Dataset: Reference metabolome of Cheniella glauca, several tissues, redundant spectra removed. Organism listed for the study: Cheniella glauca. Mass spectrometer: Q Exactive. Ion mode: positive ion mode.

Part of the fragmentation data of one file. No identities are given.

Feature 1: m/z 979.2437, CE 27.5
| ProductMz | norm. int. |
| ---: | ---: |
| 637.1291 | 1.00 |
| 261.0280 | 0.28 |
| 219.0175 | 0.20 |
| 201.0070 | 0.19 |
| 279.0400 | 0.19 |
| 98.9757 | 0.17 |
| 116.9861 | 0.16 |
| 561.1129 | 0.15 |
| 189.0070 | 0.13 |
| 297.0270 | 0.12 |
| 237.0279 | 0.10 |
| 170.9965 | 0.09 |
| 146.9965 | 0.08 |
| 134.9966 | 0.08 |
| 211.0282 | 0.08 |
| 243.0175 | 0.08 |
| 177.0071 | 0.08 |
| 255.0168 | 0.07 |

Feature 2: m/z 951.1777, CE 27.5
| ProductMz | norm. int. |
| ---: | ---: |
| 487.0833 | 1.00 |
| 361.0401 | 0.32 |
| 627.0611 | 0.20 |
| 379.0508 | 0.17 |
| 645.0718 | 0.12 |
| 403.0506 | 0.11 |
| 185.0420 | 0.08 |
| 324.0234 | 0.06 |
| 325.0287 | 0.04 |
| 439.0504 | 0.03 |
| 789.1118 | 0.03 |
| 343.0290 | 0.02 |
| 303.0498 | 0.02 |
| 385.0397 | 0.02 |
| 488.0858 | 0.02 |
| 505.0814 | 0.02 |

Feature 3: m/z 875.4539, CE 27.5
| ProductMz | norm. int. |
| ---: | ---: |
| 875.4549 | 1.00 |
| 67.0550 | 0.02 |
| 81.0707 | 0.01 |
| 79.0549 | 0.01 |
| 565.2423 | 0.01 |
| 91.0544 | 0.01 |
| 93.0704 | 0.01 |
| 105.0705 | 0.01 |
| 567.2625 | 0.01 |
| 95.0862 | 0.01 |
| 69.0707 | 0.01 |
| 107.0863 | 0.01 |
| 95.0497 | 0.01 |
| 119.0856 | 0.01 |
| 121.1026 | 0.01 |
| 133.1013 | 0.01 |
| 266.1796 | 0.01 |
| 490.1686 | 0.01 |

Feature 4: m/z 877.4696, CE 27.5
| ProductMz | norm. int. |
| ---: | ---: |
| 877.4708 | 1.00 |
| 791.4260 | 0.02 |
| 79.0547 | 0.02 |
| 67.0549 | 0.01 |
| 81.0705 | 0.01 |
| 85.0289 | 0.01 |
| 93.0702 | 0.01 |
| 349.1683 | 0.01 |
| 567.2488 | 0.01 |
| 269.1067 | 0.01 |
| 583.3065 | 0.01 |
| 91.0546 | 0.01 |
| 95.0858 | 0.01 |
| 97.0288 | 0.01 |
| 69.0341 | 0.01 |
| 73.0292 | 0.01 |
| 243.0830 | 0.01 |
| 69.0705 | 0.01 |

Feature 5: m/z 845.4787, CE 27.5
| ProductMz | norm. int. |
| ---: | ---: |
| 845.4816 | 1.00 |
| 551.2669 | 0.02 |
| 759.4285 | 0.01 |
| 81.0707 | 0.01 |
| 91.0548 | 0.01 |
| 95.0861 | 0.01 |
| 67.0552 | 0.01 |
| 542.7338 | 0.01 |
| 85.0290 | 0.01 |
| 93.0705 | 0.01 |
| 121.1016 | 0.01 |
| 333.1743 | 0.01 |
| 463.2367 | 0.01 |
| 515.1026 | 0.01 |
| 646.2078 | 0.01 |
| 87.1183 | 0.01 |
| 107.0854 | 0.01 |
| 146.1449 | 0.01 |

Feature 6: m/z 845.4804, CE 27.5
| ProductMz | norm. int. |
| ---: | ---: |
| 845.4806 | 1.00 |
| 63.8964 | 0.01 |
| 493.7395 | 0.01 |
| 79.0818 | 0.01 |

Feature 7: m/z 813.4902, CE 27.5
| ProductMz | norm. int. |
| ---: | ---: |
| 813.4895 | 1.00 |
| 151.0975 | 0.15 |
| 144.8694 | 0.09 |
| 783.9309 | 0.08 |
| 122.8296 | 0.07 |

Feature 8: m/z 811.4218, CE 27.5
| ProductMz | norm. int. |
| ---: | ---: |
| 811.4238 | 1.00 |
| 72.0816 | 0.04 |
| 81.0706 | 0.04 |
| 67.0550 | 0.04 |
| 485.1719 | 0.04 |
| 267.0917 | 0.03 |
| 765.3919 | 0.03 |
| 79.0549 | 0.03 |
| 91.0548 | 0.03 |
| 285.1015 | 0.03 |
| 93.0703 | 0.03 |
| 105.0704 | 0.02 |
| 273.0404 | 0.02 |
| 641.3142 | 0.02 |
| 351.1863 | 0.02 |
| 95.0862 | 0.02 |
| 149.0126 | 0.02 |
| 56.9657 | 0.02 |

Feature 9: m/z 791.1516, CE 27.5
| ProductMz | norm. int. |
| ---: | ---: |
| 195.0502 | 1.00 |
| 253.0555 | 0.52 |
| 473.0925 | 0.48 |
| 535.0923 | 0.38 |
| 271.0659 | 0.37 |
| 297.0450 | 0.34 |
| 213.0607 | 0.32 |
| 311.0602 | 0.26 |
| 415.0880 | 0.24 |
| 119.0192 | 0.21 |
| 225.0608 | 0.20 |
| 185.0658 | 0.20 |
| 477.0879 | 0.18 |
| 107.0495 | 0.17 |
| 235.0452 | 0.17 |
| 243.0718 | 0.16 |
| 153.0249 | 0.16 |
| 207.0500 | 0.15 |

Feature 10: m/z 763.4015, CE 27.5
| ProductMz | norm. int. |
| ---: | ---: |
| 763.4039 | 1.00 |
| 81.0704 | 0.02 |
| 67.0548 | 0.02 |
| 677.3496 | 0.02 |
| 79.0548 | 0.01 |
| 487.1855 | 0.01 |
| 95.0861 | 0.01 |
| 149.0124 | 0.01 |
| 269.1055 | 0.01 |
| 72.0814 | 0.01 |
| 105.0705 | 0.01 |
| 121.1014 | 0.01 |
| 287.1160 | 0.01 |
| 69.0707 | 0.01 |
| 85.0291 | 0.01 |
| 93.0704 | 0.01 |
| 551.2601 | 0.01 |
| 119.0862 | 0.01 |

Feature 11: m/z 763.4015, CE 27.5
| ProductMz | norm. int. |
| ---: | ---: |
| 763.4039 | 1.00 |
| 81.0706 | 0.02 |
| 67.0549 | 0.02 |
| 91.0548 | 0.02 |
| 93.0704 | 0.02 |
| 109.1016 | 0.02 |
| 97.0291 | 0.02 |
| 95.0860 | 0.01 |
| 69.0707 | 0.01 |
| 79.0547 | 0.01 |
| 105.0702 | 0.01 |
| 267.0924 | 0.01 |
| 81.0340 | 0.01 |
| 85.0288 | 0.01 |
| 745.3931 | 0.01 |
| 107.0864 | 0.01 |
| 73.8901 | 0.01 |
| 243.0826 | 0.01 |

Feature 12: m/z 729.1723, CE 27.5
| ProductMz | norm. int. |
| ---: | ---: |
| 195.0502 | 1.00 |
| 253.0774 | 0.87 |
| 473.1016 | 0.64 |
| 119.0191 | 0.52 |
| 253.0551 | 0.51 |
| 415.1094 | 0.48 |
| 235.0666 | 0.42 |
| 455.1031 | 0.37 |
| 297.0454 | 0.34 |
| 271.0645 | 0.31 |
| 157.0347 | 0.26 |
| 213.0608 | 0.26 |
| 535.0939 | 0.25 |
| 411.1139 | 0.23 |
| 225.0613 | 0.21 |
| 107.0495 | 0.19 |
| 429.1221 | 0.19 |
| 311.0605 | 0.18 |

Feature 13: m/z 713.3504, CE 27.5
| ProductMz | norm. int. |
| ---: | ---: |
| 713.3504 | 1.00 |
| 67.0549 | 0.02 |
| 79.0549 | 0.02 |
| 81.0706 | 0.02 |
| 91.0549 | 0.02 |
| 93.0707 | 0.01 |
| 72.0816 | 0.01 |
| 95.0861 | 0.01 |
| 544.3685 | 0.01 |
| 119.0858 | 0.01 |
| 641.2974 | 0.01 |
| 81.0341 | 0.01 |
| 280.2644 | 0.01 |
| 95.0496 | 0.01 |
| 105.0704 | 0.01 |
| 69.0706 | 0.01 |
| 107.0858 | 0.01 |
| 109.1017 | 0.01 |

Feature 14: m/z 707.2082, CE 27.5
| ProductMz | norm. int. |
| ---: | ---: |
| 245.0506 | 1.00 |
| 365.0927 | 0.42 |
| 185.0295 | 0.36 |
| 425.1137 | 0.33 |
| 173.0295 | 0.22 |
| 161.0295 | 0.20 |
| 143.0188 | 0.16 |
| 203.0400 | 0.16 |
| 263.0612 | 0.14 |
| 197.0294 | 0.14 |
| 119.0192 | 0.13 |
| 131.0190 | 0.11 |
| 275.0611 | 0.10 |
| 305.0718 | 0.10 |
| 215.0398 | 0.09 |
| 155.0187 | 0.09 |
| 227.0399 | 0.08 |
| 145.0347 | 0.07 |

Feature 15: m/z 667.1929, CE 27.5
| ProductMz | norm. int. |
| ---: | ---: |
| 253.0770 | 1.00 |
| 415.1083 | 0.80 |
| 473.1138 | 0.51 |
| 455.1031 | 0.42 |
| 235.0661 | 0.40 |
| 429.1247 | 0.29 |
| 311.0820 | 0.26 |
| 119.0192 | 0.25 |
| 157.0346 | 0.23 |
| 411.1133 | 0.18 |
| 185.0296 | 0.16 |
| 397.0984 | 0.15 |
| 491.1254 | 0.13 |
| 145.0346 | 0.13 |
| 217.0557 | 0.12 |
| 271.0890 | 0.10 |
| 281.0713 | 0.09 |
| 175.0456 | 0.09 |

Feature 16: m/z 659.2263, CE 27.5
| ProductMz | norm. int. |
| ---: | ---: |
| 659.2291 | 1.00 |
| 81.0704 | 0.41 |
| 67.0550 | 0.28 |
| 79.0547 | 0.27 |
| 98.9847 | 0.25 |
| 155.0104 | 0.23 |
| 311.2571 | 0.21 |
| 251.1637 | 0.19 |
| 177.1280 | 0.18 |
| 269.1749 | 0.18 |
| 95.0859 | 0.16 |
| 69.0707 | 0.16 |
| 418.0867 | 0.15 |
| 91.0543 | 0.15 |
| 511.4315 | 0.14 |
| 124.8512 | 0.13 |
| 89.0607 | 0.13 |

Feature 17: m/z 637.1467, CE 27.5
| ProductMz | norm. int. |
| ---: | ---: |
| 245.0507 | 1.00 |
| 475.0929 | 0.83 |
| 457.0822 | 0.63 |
| 119.0191 | 0.62 |
| 637.1406 | 0.61 |
| 173.0295 | 0.56 |
| 185.0294 | 0.53 |
| 279.0361 | 0.49 |
| 161.0296 | 0.47 |
| 237.0253 | 0.45 |
| 311.0610 | 0.43 |
| 373.0618 | 0.42 |
| 223.0450 | 0.40 |
| 98.9757 | 0.38 |
| 295.0302 | 0.37 |
| 439.0724 | 0.35 |
| 413.0920 | 0.33 |
| 395.0825 | 0.32 |

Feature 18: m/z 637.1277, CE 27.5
| ProductMz | norm. int. |
| ---: | ---: |
| 261.0279 | 1.00 |
| 98.9758 | 0.88 |
| 561.1127 | 0.85 |
| 201.0069 | 0.79 |
| 219.0175 | 0.76 |
| 637.1332 | 0.70 |
| 279.0389 | 0.66 |
| 116.9861 | 0.60 |
| 457.0837 | 0.47 |
| 189.0071 | 0.47 |
| 475.0846 | 0.46 |
| 237.0273 | 0.46 |
| 245.0510 | 0.46 |
| 128.9861 | 0.37 |
| 56.9656 | 0.36 |
| 321.0493 | 0.35 |
| 170.9966 | 0.33 |
| 158.9966 | 0.32 |

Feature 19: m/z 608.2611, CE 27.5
| ProductMz | norm. int. |
| ---: | ---: |
| 608.2614 | 1.00 |
| 475.2140 | 0.19 |
| 549.2474 | 0.18 |
| 477.2278 | 0.14 |
| 476.2197 | 0.14 |
| 535.2312 | 0.13 |
| 593.2319 | 0.10 |
| 548.2363 | 0.10 |
| 503.2021 | 0.08 |
| 576.2405 | 0.07 |
| 579.2292 | 0.06 |
| 533.2205 | 0.05 |
| 431.1911 | 0.05 |
| 565.2459 | 0.05 |
| 580.2603 | 0.05 |
| 536.2395 | 0.05 |
| 266.2805 | 0.04 |
| 212.0810 | 0.04 |

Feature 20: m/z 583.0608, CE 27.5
| ProductMz | norm. int. |
| ---: | ---: |
| 227.0226 | 1.00 |
| 329.0180 | 0.92 |
| 271.0121 | 0.74 |
| 253.0017 | 0.64 |
| 56.9656 | 0.52 |
| 197.0122 | 0.51 |
| 245.0334 | 0.34 |
| 449.0391 | 0.34 |
| 311.0075 | 0.30 |
| 199.0280 | 0.27 |
| 181.0172 | 0.26 |
| 347.0284 | 0.23 |
| 150.9914 | 0.23 |
| 467.0493 | 0.18 |
| 184.0043 | 0.18 |
| 215.0220 | 0.17 |
| 169.0021 | 0.17 |
| 285.0290 | 0.16 |

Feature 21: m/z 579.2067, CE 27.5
| ProductMz | norm. int. |
| ---: | ---: |
| 167.0704 | 1.00 |
| 579.2032 | 0.63 |
| 181.0495 | 0.24 |
| 173.0598 | 0.20 |
| 387.1436 | 0.17 |
| 123.0442 | 0.15 |
| 127.0391 | 0.14 |
| 145.0648 | 0.12 |
| 417.1541 | 0.12 |
| 139.0389 | 0.08 |
| 233.0806 | 0.06 |
| 163.0388 | 0.06 |
| 287.0551 | 0.06 |
| 117.0700 | 0.05 |
| 205.0859 | 0.04 |
| 135.0440 | 0.04 |
| 235.0967 | 0.04 |
| 409.0899 | 0.04 |

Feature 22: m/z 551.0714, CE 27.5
| ProductMz | norm. int. |
| ---: | ---: |
| 211.0276 | 1.00 |
| 56.9656 | 0.55 |
| 313.0227 | 0.51 |
| 193.0173 | 0.42 |
| 150.9914 | 0.33 |
| 169.0020 | 0.25 |
| 255.0171 | 0.21 |
| 331.0333 | 0.20 |
| 295.0115 | 0.17 |
| 269.0330 | 0.14 |
| 417.0489 | 0.14 |
| 74.9760 | 0.13 |
| 273.0276 | 0.09 |
| 229.0378 | 0.08 |
| 245.0334 | 0.08 |
| 251.0220 | 0.08 |
| 371.0290 | 0.08 |
| 84.9603 | 0.08 |

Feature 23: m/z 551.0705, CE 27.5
| ProductMz | norm. int. |
| ---: | ---: |
| 211.0276 | 1.00 |
| 313.0227 | 0.64 |
| 56.9656 | 0.56 |
| 193.0172 | 0.48 |
| 150.9913 | 0.33 |
| 331.0334 | 0.28 |
| 295.0118 | 0.23 |
| 255.0172 | 0.21 |
| 169.0020 | 0.18 |
| 417.0489 | 0.17 |
| 269.0329 | 0.15 |
| 74.9759 | 0.12 |
| 84.9603 | 0.10 |
| 371.0283 | 0.10 |
| 132.9807 | 0.10 |
| 273.0280 | 0.09 |
| 245.0333 | 0.08 |
| 399.0385 | 0.08 |

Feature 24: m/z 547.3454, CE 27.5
| ProductMz | norm. int. |
| ---: | ---: |
| 547.3448 | 1.00 |
| 147.0439 | 0.01 |
| 137.0597 | 0.01 |
| 529.3329 | 0.01 |
| 385.2910 | 0.01 |
| 85.0288 | 0.01 |
| 367.2782 | 0.01 |
| 377.0195 | 0.01 |
| 415.1039 | 0.01 |

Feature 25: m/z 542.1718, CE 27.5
| ProductMz | norm. int. |
| ---: | ---: |
| 130.0864 | 1.00 |
| 84.0814 | 0.63 |
| 56.0503 | 0.02 |

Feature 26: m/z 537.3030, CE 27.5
| ProductMz | norm. int. |
| ---: | ---: |
| 537.3029 | 1.00 |
| 301.2010 | 0.01 |
| 69.9460 | 0.01 |
| 67.0549 | 0.01 |
| 93.0703 | 0.01 |
| 55.0549 | 0.01 |
| 79.0549 | 0.01 |
| 81.0705 | 0.01 |
| 91.0545 | 0.01 |
| 109.1012 | 0.01 |
| 185.0429 | 0.01 |
| 95.0859 | 0.01 |

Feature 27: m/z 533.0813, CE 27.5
| ProductMz | norm. int. |
| ---: | ---: |
| 56.9656 | 1.00 |
| 98.9758 | 0.65 |
| 116.9860 | 0.46 |
| 295.0701 | 0.46 |
| 211.0281 | 0.44 |
| 237.0281 | 0.43 |
| 383.0286 | 0.42 |
| 150.9914 | 0.40 |
| 255.0174 | 0.37 |
| 146.9963 | 0.36 |
| 165.0072 | 0.35 |
| 457.1050 | 0.33 |
| 188.9706 | 0.32 |
| 441.0338 | 0.32 |
| 365.0182 | 0.32 |
| 206.9814 | 0.29 |
| 279.0011 | 0.29 |
| 246.9761 | 0.26 |

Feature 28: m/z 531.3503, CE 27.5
| ProductMz | norm. int. |
| ---: | ---: |
| 531.3499 | 1.00 |
| 67.0548 | 0.01 |
| 105.0704 | 0.01 |
| 81.0705 | 0.01 |
| 85.0287 | 0.01 |
| 339.2744 | 0.01 |
| 91.0545 | 0.01 |
| 513.3369 | 0.01 |
| 79.0549 | 0.01 |
| 95.0496 | 0.01 |
| 299.0550 | 0.01 |
| 83.0860 | 0.01 |
| 93.0702 | 0.01 |
| 97.0287 | 0.01 |
| 56.9654 | 0.01 |
| 61.0290 | 0.01 |
| 62.9487 | 0.01 |
| 83.0500 | 0.01 |

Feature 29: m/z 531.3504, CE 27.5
| ProductMz | norm. int. |
| ---: | ---: |
| 531.3501 | 1.00 |
| 289.1437 | 0.02 |
| 351.2873 | 0.02 |
| 161.0596 | 0.02 |
| 109.0288 | 0.01 |
| 70.0815 | 0.01 |
| 203.0522 | 0.01 |
| 439.2472 | 0.01 |
| 67.0549 | 0.01 |
| 513.2850 | 0.01 |
| 513.3451 | 0.01 |
| 81.0704 | 0.01 |
| 147.0439 | 0.01 |

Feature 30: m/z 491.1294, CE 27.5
| ProductMz | norm. int. |
| ---: | ---: |
| 83.0610 | 1.00 |
| 153.0182 | 0.53 |
| 319.0819 | 0.13 |
| 429.1733 | 0.10 |
| 445.1689 | 0.09 |
| 247.0601 | 0.08 |
| 347.0947 | 0.07 |
| 329.0844 | 0.06 |
| 211.0091 | 0.06 |
| 56.0503 | 0.05 |
| 449.0575 | 0.05 |
| 387.0551 | 0.04 |
| 473.1659 | 0.04 |
| 359.0591 | 0.04 |
| 143.0339 | 0.03 |
| 139.0391 | 0.03 |
| 363.0719 | 0.03 |
| 259.0609 | 0.02 |

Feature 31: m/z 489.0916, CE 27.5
| ProductMz | norm. int. |
| ---: | ---: |
| 269.0545 | 1.00 |
| 251.0438 | 0.35 |
| 327.0594 | 0.31 |
| 431.0866 | 0.31 |
| 287.0652 | 0.31 |
| 413.0758 | 0.28 |
| 56.9656 | 0.24 |
| 98.9758 | 0.18 |
| 84.9603 | 0.18 |
| 161.0123 | 0.17 |
| 143.0017 | 0.17 |
| 116.9862 | 0.12 |
| 237.0280 | 0.09 |
| 173.0124 | 0.08 |
| 191.0232 | 0.08 |
| 119.0193 | 0.08 |
| 177.0076 | 0.08 |
| 128.9858 | 0.07 |

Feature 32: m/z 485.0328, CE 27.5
| ProductMz | norm. int. |
| ---: | ---: |
| 460.9981 | 1.00 |
| 318.9861 | 0.81 |
| 442.9789 | 0.42 |
| 316.9880 | 0.42 |
| 303.0085 | 0.39 |
| 276.9756 | 0.36 |
| 301.0103 | 0.33 |
| 300.9755 | 0.31 |
| 274.9774 | 0.23 |
| 445.0221 | 0.23 |
| 298.9774 | 0.18 |
| 317.9890 | 0.18 |
| 282.9998 | 0.18 |
| 277.0093 | 0.18 |
| 284.9972 | 0.16 |
| 302.0116 | 0.15 |
| 279.0083 | 0.15 |
| 252.9756 | 0.14 |

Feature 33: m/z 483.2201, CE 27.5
| ProductMz | norm. int. |
| ---: | ---: |
| 483.2197 | 1.00 |
| 321.1676 | 0.02 |
| 67.0549 | 0.01 |
| 81.0703 | 0.01 |
| 79.0548 | 0.01 |
| 93.0706 | 0.01 |
| 97.0652 | 0.01 |

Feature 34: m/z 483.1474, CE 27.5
| ProductMz | norm. int. |
| ---: | ---: |
| 483.1476 | 1.00 |
| 245.0511 | 0.03 |
| 153.0180 | 0.02 |
| 147.0442 | 0.02 |
| 119.0194 | 0.02 |
| 295.0884 | 0.02 |
| 157.0341 | 0.02 |
| 321.1060 | 0.01 |
| 335.1816 | 0.01 |
| 337.0998 | 0.01 |
| 97.0281 | 0.01 |
| 185.0289 | 0.01 |
| 277.0786 | 0.01 |
| 98.9757 | 0.01 |
| 272.8959 | 0.01 |
| 285.1259 | 0.01 |
| 423.9590 | 0.01 |
| 50.9768 | 0.01 |

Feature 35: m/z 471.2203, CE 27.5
| ProductMz | norm. int. |
| ---: | ---: |
| 471.2200 | 1.00 |
| 309.1674 | 0.01 |
| 147.0444 | 0.01 |
| 259.0799 | 0.01 |
| 203.0531 | 0.01 |
| 271.1392 | 0.01 |

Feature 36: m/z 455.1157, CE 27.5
| ProductMz | norm. int. |
| ---: | ---: |
| 455.1161 | 1.00 |
| 112.8961 | 0.05 |
| 245.0510 | 0.05 |
| 131.0190 | 0.04 |
| 185.0299 | 0.03 |
| 119.0189 | 0.02 |
| 137.0186 | 0.02 |
| 143.0183 | 0.02 |
| 173.0298 | 0.02 |
| 203.0406 | 0.02 |
| 263.0617 | 0.02 |
| 197.0303 | 0.02 |
| 365.0941 | 0.01 |
| 224.0468 | 0.01 |
| 161.0295 | 0.01 |
| 152.0244 | 0.01 |
| 65.9389 | 0.01 |
| 131.0102 | 0.01 |

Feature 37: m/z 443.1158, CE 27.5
| ProductMz | norm. int. |
| ---: | ---: |
| 443.1160 | 1.00 |
| 153.0186 | 0.02 |
| 69.0343 | 0.01 |
| 136.0618 | 0.01 |
| 115.8759 | 0.01 |
| 264.8201 | 0.01 |
| 211.1302 | 0.01 |
| 256.1085 | 0.01 |
| 295.2970 | 0.01 |

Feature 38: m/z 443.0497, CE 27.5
| ProductMz | norm. int. |
| ---: | ---: |
| 223.0124 | 1.00 |
| 56.9656 | 0.99 |
| 162.9915 | 0.50 |
| 205.0019 | 0.36 |
| 144.9808 | 0.26 |
| 181.0020 | 0.24 |
| 367.0336 | 0.23 |
| 263.0073 | 0.22 |
| 385.0437 | 0.19 |
| 281.0178 | 0.18 |
| 272.0651 | 0.16 |
| 241.0219 | 0.15 |
| 146.9966 | 0.12 |
| 211.0279 | 0.11 |
| 128.9863 | 0.10 |
| 70.9811 | 0.10 |
| 119.0020 | 0.09 |
| 88.9916 | 0.09 |

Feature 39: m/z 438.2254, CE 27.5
| ProductMz | norm. int. |
| ---: | ---: |
| 72.0815 | 1.00 |
| 269.1747 | 0.09 |
| 90.0919 | 0.04 |
| 70.0659 | 0.03 |
| 438.2209 | 0.03 |
| 81.0704 | 0.03 |
| 170.0577 | 0.03 |
| 67.0550 | 0.02 |
| 93.0704 | 0.02 |
| 153.0182 | 0.02 |

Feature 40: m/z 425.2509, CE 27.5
| ProductMz | norm. int. |
| ---: | ---: |
| 425.2507 | 1.00 |
| 67.0550 | 0.02 |
| 81.0706 | 0.01 |
| 153.0181 | 0.01 |
| 79.0548 | 0.01 |
| 109.1013 | 0.01 |
| 55.0552 | 0.01 |
| 81.0340 | 0.01 |
| 91.0547 | 0.01 |
| 93.0706 | 0.01 |
| 95.0859 | 0.01 |
| 133.1012 | 0.01 |

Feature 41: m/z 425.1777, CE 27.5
| ProductMz | norm. int. |
| ---: | ---: |
| 425.1779 | 1.00 |
| 153.0182 | 0.01 |
| 70.7273 | 0.01 |
| 407.0767 | 0.01 |

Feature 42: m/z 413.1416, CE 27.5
| ProductMz | norm. int. |
| ---: | ---: |
| 413.1430 | 1.00 |
| 153.0185 | 0.03 |
| 85.0289 | 0.02 |
| 136.0618 | 0.02 |
| 56.9656 | 0.02 |
| 113.0215 | 0.02 |
| 97.0291 | 0.02 |
| 134.9975 | 0.02 |
| 237.0270 | 0.01 |
| 185.0428 | 0.01 |
| 146.9966 | 0.01 |
| 220.0189 | 0.01 |
| 81.0337 | 0.01 |
| 136.8692 | 0.01 |

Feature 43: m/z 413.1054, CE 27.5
| ProductMz | norm. int. |
| ---: | ---: |
| 413.1046 | 1.00 |
| 153.0182 | 0.01 |
| 85.0289 | 0.01 |
| 201.0076 | 0.01 |
| 353.0905 | 0.01 |

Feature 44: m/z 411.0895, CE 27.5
| ProductMz | norm. int. |
| ---: | ---: |
| 56.9656 | 1.00 |
| 208.9970 | 0.71 |
| 411.0856 | 0.70 |
| 146.9966 | 0.61 |
| 119.0192 | 0.57 |
| 351.1143 | 0.56 |
| 165.0071 | 0.48 |
| 190.9864 | 0.46 |
| 291.0023 | 0.45 |
| 98.9756 | 0.44 |
| 318.9956 | 0.40 |
| 153.0180 | 0.37 |
| 116.9862 | 0.34 |
| 128.9862 | 0.32 |
| 309.0496 | 0.32 |
| 245.0503 | 0.31 |
| 85.0291 | 0.30 |
| 263.0073 | 0.28 |

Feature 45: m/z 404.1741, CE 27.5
| ProductMz | norm. int. |
| ---: | ---: |
| 253.0382 | 1.00 |
| 404.1741 | 0.67 |
| 116.9861 | 0.55 |
| 134.9965 | 0.49 |
| 98.9758 | 0.48 |
| 137.0596 | 0.42 |
| 235.0275 | 0.41 |
| 56.9656 | 0.15 |
| 226.1114 | 0.14 |
| 244.1219 | 0.11 |
| 276.0543 | 0.10 |
| 153.0069 | 0.09 |
| 271.0494 | 0.08 |
| 344.1517 | 0.05 |
| 158.0122 | 0.04 |
| 197.0117 | 0.04 |
| 122.0365 | 0.03 |
| 140.0015 | 0.03 |

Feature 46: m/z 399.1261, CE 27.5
| ProductMz | norm. int. |
| ---: | ---: |
| 399.1261 | 1.00 |
| 136.0619 | 0.02 |
| 56.9656 | 0.01 |
| 211.0273 | 0.01 |
| 97.0288 | 0.01 |
| 153.0184 | 0.01 |
| 193.0175 | 0.01 |
| 245.0338 | 0.01 |
| 116.9858 | 0.01 |
| 237.0732 | 0.01 |
| 250.0935 | 0.01 |
| 271.0755 | 0.01 |

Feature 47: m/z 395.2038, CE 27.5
| ProductMz | norm. int. |
| ---: | ---: |
| 395.2037 | 1.00 |
| 147.0441 | 0.01 |

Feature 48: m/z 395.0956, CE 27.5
| ProductMz | norm. int. |
| ---: | ---: |
| 395.0952 | 1.00 |
| 69.8448 | 0.09 |
| 248.8969 | 0.03 |
| 286.4439 | 0.02 |
| 53.8542 | 0.02 |
| 258.9268 | 0.02 |
| 184.7378 | 0.02 |
| 79.8658 | 0.02 |

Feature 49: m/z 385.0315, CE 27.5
| ProductMz | norm. int. |
| ---: | ---: |
| 261.0308 | 1.00 |
| 116.9862 | 0.55 |
| 134.9965 | 0.48 |
| 279.0064 | 0.47 |
| 277.0084 | 0.42 |
| 98.9758 | 0.41 |
| 303.0085 | 0.33 |
| 258.9979 | 0.21 |
| 260.9974 | 0.21 |
| 219.0199 | 0.21 |
| 278.0101 | 0.15 |
| 177.0093 | 0.14 |
| 301.0099 | 0.13 |
| 385.0330 | 0.12 |
| 284.9975 | 0.12 |
| 153.0070 | 0.10 |
| 302.0108 | 0.08 |
| 56.9657 | 0.07 |

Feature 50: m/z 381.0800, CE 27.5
| ProductMz | norm. int. |
| ---: | ---: |
| 381.0791 | 1.00 |
| 201.0159 | 0.04 |
| 219.0267 | 0.04 |
| 293.0714 | 0.01 |

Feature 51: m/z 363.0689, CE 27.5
| ProductMz | norm. int. |
| ---: | ---: |
| 291.0136 | 1.00 |
| 250.9205 | 0.41 |
| 212.8524 | 0.36 |
| 264.9366 | 0.26 |
| 302.8907 | 0.22 |
| 256.8897 | 0.21 |
| 335.0415 | 0.19 |
| 271.2419 | 0.18 |
| 303.0403 | 0.18 |

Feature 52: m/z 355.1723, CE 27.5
| ProductMz | norm. int. |
| ---: | ---: |
| 355.1725 | 1.00 |
| 210.1490 | 0.01 |
| 201.0369 | 0.01 |
| 182.1528 | 0.01 |
| 203.0526 | 0.01 |
| 169.9663 | 0.01 |
| 203.8444 | 0.01 |
| 205.9169 | 0.01 |
| 337.2135 | 0.01 |

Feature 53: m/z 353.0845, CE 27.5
| ProductMz | norm. int. |
| ---: | ---: |
| 353.0844 | 1.00 |
| 208.9963 | 0.04 |
| 245.0505 | 0.03 |
| 85.0290 | 0.03 |
| 203.0398 | 0.02 |
| 98.9759 | 0.02 |
| 309.0872 | 0.02 |
| 56.9654 | 0.02 |
| 161.0293 | 0.02 |
| 232.9970 | 0.02 |
| 69.0341 | 0.01 |
| 153.1809 | 0.01 |

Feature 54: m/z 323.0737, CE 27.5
| ProductMz | norm. int. |
| ---: | ---: |
| 323.0736 | 1.00 |
| 311.8763 | 0.04 |
| 136.1113 | 0.04 |
| 58.9303 | 0.04 |
| 282.2479 | 0.04 |

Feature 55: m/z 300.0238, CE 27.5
| ProductMz | norm. int. |
| ---: | ---: |
| 219.0199 | 1.00 |
| 277.0052 | 0.54 |
| 98.9758 | 0.38 |
| 116.9862 | 0.37 |
| 177.0096 | 0.30 |
| 258.9964 | 0.28 |
| 134.9965 | 0.27 |
| 258.0305 | 0.23 |
| 263.0284 | 0.18 |
| 276.0412 | 0.16 |
| 220.0210 | 0.14 |
| 179.0076 | 0.09 |
| 221.0184 | 0.08 |
| 56.9657 | 0.07 |
| 274.0625 | 0.07 |
| 178.0107 | 0.06 |
| 262.0308 | 0.06 |
| 294.9803 | 0.05 |

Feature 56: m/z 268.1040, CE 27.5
| ProductMz | norm. int. |
| ---: | ---: |
| 136.0618 | 1.00 |
| 268.1040 | 0.04 |

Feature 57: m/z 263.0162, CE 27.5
| ProductMz | norm. int. |
| ---: | ---: |
| 263.0161 | 1.00 |
| 161.0293 | 0.81 |
| 69.9026 | 0.52 |
| 69.8987 | 0.33 |
| 173.0292 | 0.32 |
| 143.0192 | 0.23 |
| 203.0390 | 0.20 |
| 133.9322 | 0.17 |
| 66.0217 | 0.14 |
| 78.9857 | 0.12 |

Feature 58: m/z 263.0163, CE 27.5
| ProductMz | norm. int. |
| ---: | ---: |
| 263.0147 | 1.00 |
| 70.8468 | 0.40 |
| 245.0311 | 0.23 |
| 62.2611 | 0.22 |
| 186.2979 | 0.22 |
| 54.4246 | 0.21 |
| 136.8563 | 0.20 |
| 128.5177 | 0.19 |

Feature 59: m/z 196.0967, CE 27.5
| ProductMz | norm. int. |
| ---: | ---: |
| 58.0660 | 1.00 |
| 76.0764 | 0.32 |
| 121.0286 | 0.24 |
| 165.0547 | 0.09 |
| 150.9688 | 0.08 |
| 173.9849 | 0.05 |
| 56.0503 | 0.03 |
| 151.0388 | 0.03 |
| 70.9586 | 0.02 |
| 132.9585 | 0.02 |
| 178.0485 | 0.02 |

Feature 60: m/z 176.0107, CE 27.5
| ProductMz | norm. int. |
| ---: | ---: |
| 132.0211 | 1.00 |
| 176.0108 | 0.21 |

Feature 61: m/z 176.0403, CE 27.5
| ProductMz | norm. int. |
| ---: | ---: |
| 134.0297 | 1.00 |
| 134.9966 | 0.45 |
| 152.0399 | 0.27 |
| 116.9862 | 0.25 |
| 119.0192 | 0.25 |
| 176.0415 | 0.24 |
| 137.0298 | 0.17 |
| 98.9759 | 0.12 |
| 153.0072 | 0.12 |
| 116.0194 | 0.09 |
| 118.0352 | 0.09 |
| 158.0296 | 0.07 |
| 171.0136 | 0.06 |
| 120.0200 | 0.06 |
| 121.0166 | 0.06 |
| 116.9731 | 0.05 |
| 138.0306 | 0.05 |
| 56.9656 | 0.05 |

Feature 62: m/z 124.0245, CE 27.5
| ProductMz | norm. int. |
| ---: | ---: |
| 119.0192 | 1.00 |
| 101.0087 | 0.09 |
| 120.0203 | 0.05 |
| 101.0255 | 0.03 |

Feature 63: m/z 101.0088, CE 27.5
| ProductMz | norm. int. |
| ---: | ---: |
| 59.0612 | 1.00 |
| 56.0504 | 0.43 |
| 101.0088 | 0.37 |
| 56.9656 | 0.25 |
| 60.0452 | 0.24 |
| 60.9585 | 0.20 |
| 83.0151 | 0.15 |
| 58.9615 | 0.13 |
| 83.0610 | 0.10 |
| 59.9620 | 0.09 |
| 84.0452 | 0.09 |
| 61.9285 | 0.08 |
| 74.0607 | 0.08 |
